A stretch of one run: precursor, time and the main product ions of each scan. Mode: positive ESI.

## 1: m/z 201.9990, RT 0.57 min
188.032=0.219 187.048=0.159 187.031=0.093 185.015=0.076 184.048=0.295 174.208=0.149 174.080=0.133 173.000=0.265 171.068=0.076 168.950=0.086 168.920=0.103 167.041=0.080 158.036=0.089 156.926=0.156 155.001=0.265 147.049=0.095 142.086=0.080 142.045=0.099 140.910=0.109 132.133=0.149 128.025=0.073 124.903=0.080 123.115=0.105 115.975=0.086 102.090=1.000 95.086=0.089 84.076=0.086 67.020=0.080

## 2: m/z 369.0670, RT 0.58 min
351.104=0.489 322.036=0.147 301.035=0.186 296.098=0.240 293.083=0.212 287.025=0.143 265.973=0.182 262.982=0.143 261.992=0.272 260.829=0.156 253.145=0.147 249.997=0.376 247.063=0.272 237.061=0.177 236.121=1.000 236.111=0.355 228.040=0.143 204.085=0.406 199.024=0.298 197.009=0.234 192.006=0.234 188.988=0.229 182.961=0.138 160.059=0.134 157.034=0.147 128.100=0.234 116.109=0.246 116.069=0.307

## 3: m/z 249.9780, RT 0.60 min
233.019=0.086 233.007=0.120 232.019=0.062 217.024=0.251 212.992=0.107 211.021=0.188 207.994=0.077 207.121=0.066 207.045=0.222 206.043=1.000 204.023=0.236 197.134=0.062 193.082=0.082 190.022=0.069 189.929=0.061 188.035=0.146 188.024=0.515 184.965=0.099 169.004=0.090 168.970=0.109 166.952=0.276 160.055=0.199 157.038=0.067 142.046=0.069 141.985=0.107 136.060=0.998 132.002=0.189 102.016=0.076

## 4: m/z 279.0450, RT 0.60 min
261.154=0.065 260.148=0.377 240.989=0.066 238.971=0.059 236.150=0.113 217.172=0.050 215.139=0.291 214.034=0.078 202.049=0.109 201.046=1.000 173.047=0.059 167.057=0.073 166.053=0.393 149.026=0.150 136.063=0.310 130.054=0.070 130.045=0.067 86.097=0.051 75.025=0.081 74.025=0.068

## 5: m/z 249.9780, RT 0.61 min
242.986=0.069 232.078=0.172 232.017=0.072 220.101=0.079 219.126=0.085 217.022=0.110 215.006=0.111 211.013=0.189 207.984=0.137 206.044=0.610 198.985=0.072 193.903=0.090 192.055=0.071 188.035=0.348 184.966=0.170 176.071=0.072 166.961=0.170 166.951=0.152 164.957=0.071 160.056=0.127 155.031=0.079 149.016=0.071 147.999=0.156 144.984=0.072 144.955=0.112 142.043=0.141 136.061=1.000 132.005=0.067

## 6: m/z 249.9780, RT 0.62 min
246.903=0.165 234.083=0.065 232.107=0.060 232.094=0.096 232.081=0.194 232.037=0.096 232.022=0.219 231.041=0.061 224.032=0.116 217.030=0.065 213.001=0.218 211.019=0.061 209.010=0.060 207.978=0.075 206.041=0.875 205.116=0.077 201.137=0.077 194.083=0.092 188.030=0.187 184.968=0.075 178.072=0.069 166.957=0.180 166.940=0.067 162.990=0.100 148.012=0.071 136.061=1.000 123.949=0.157 114.948=0.071

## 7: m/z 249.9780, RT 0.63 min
234.112=0.527 233.022=0.118 232.076=0.130 231.044=0.129 230.959=0.143 217.028=0.233 212.016=0.122 208.029=0.122 207.043=0.394 206.054=0.127 206.040=0.584 196.035=0.176 192.992=0.212 188.032=0.444 184.960=0.377 184.015=0.108 174.974=0.176 167.973=0.133 166.956=0.341 164.016=0.154 157.000=0.124 145.017=0.131 145.005=0.142 142.045=0.233 137.064=0.158 136.066=0.416 136.057=1.000 103.019=0.115

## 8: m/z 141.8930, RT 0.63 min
139.015=0.113 120.028=0.128 109.057=0.143 108.066=0.125 102.014=1.000 98.065=0.193 98.057=0.317 94.862=0.128 87.039=0.121 73.997=0.117 60.984=0.174

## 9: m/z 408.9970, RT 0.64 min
373.035=0.477 362.982=0.322 361.014=0.904 333.061=0.455 333.014=0.269 302.849=0.444 285.010=0.493 283.000=0.610 278.124=0.694 277.048=0.364 276.151=0.271 276.118=0.526 276.043=0.316 258.035=0.989 255.001=0.460 252.066=0.299 239.016=0.360 229.030=1.000 216.997=0.332 216.982=0.636 213.024=0.845 212.993=0.293 211.019=0.655 195.026=0.299 189.035=0.910 156.962=0.332 136.062=0.260 119.029=0.319

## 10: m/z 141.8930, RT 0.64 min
139.992=0.124 130.077=0.078 128.067=0.037 125.027=0.052 123.993=0.057 120.028=0.092 116.054=0.161 116.015=0.104 110.039=0.095 106.912=0.049 102.998=0.040 102.118=0.060 102.099=0.302 102.012=1.000 100.956=0.130 98.061=0.040 60.988=0.105

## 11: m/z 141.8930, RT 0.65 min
128.066=0.028 124.922=0.048 117.066=0.038 117.034=0.033 113.032=0.044 108.923=0.050 103.959=0.040 102.013=1.000 101.986=0.024 100.955=0.109 99.080=0.030 99.066=0.026 98.967=0.028 98.056=0.065 95.039=0.031 75.002=0.031 60.991=0.289 55.018=0.038

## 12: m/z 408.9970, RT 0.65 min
391.009=0.487 369.231=0.573 368.234=0.348 361.020=1.000 347.027=0.297 317.017=0.313 305.014=0.281 276.144=0.324 275.038=0.343 273.026=0.276 257.023=0.303 255.996=0.265 250.009=0.524 248.997=0.416 237.071=0.989 229.035=0.718 223.011=0.357 216.992=0.619 215.936=0.281 213.030=0.294 211.014=0.281 189.029=0.248 185.038=0.957 175.993=0.388 173.010=0.842 170.988=0.395 169.039=0.270 145.004=0.324

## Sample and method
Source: Lecanicillium psalliotae
MS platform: Xevo TQ MS
This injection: strain: H35; medium: brown rice
Data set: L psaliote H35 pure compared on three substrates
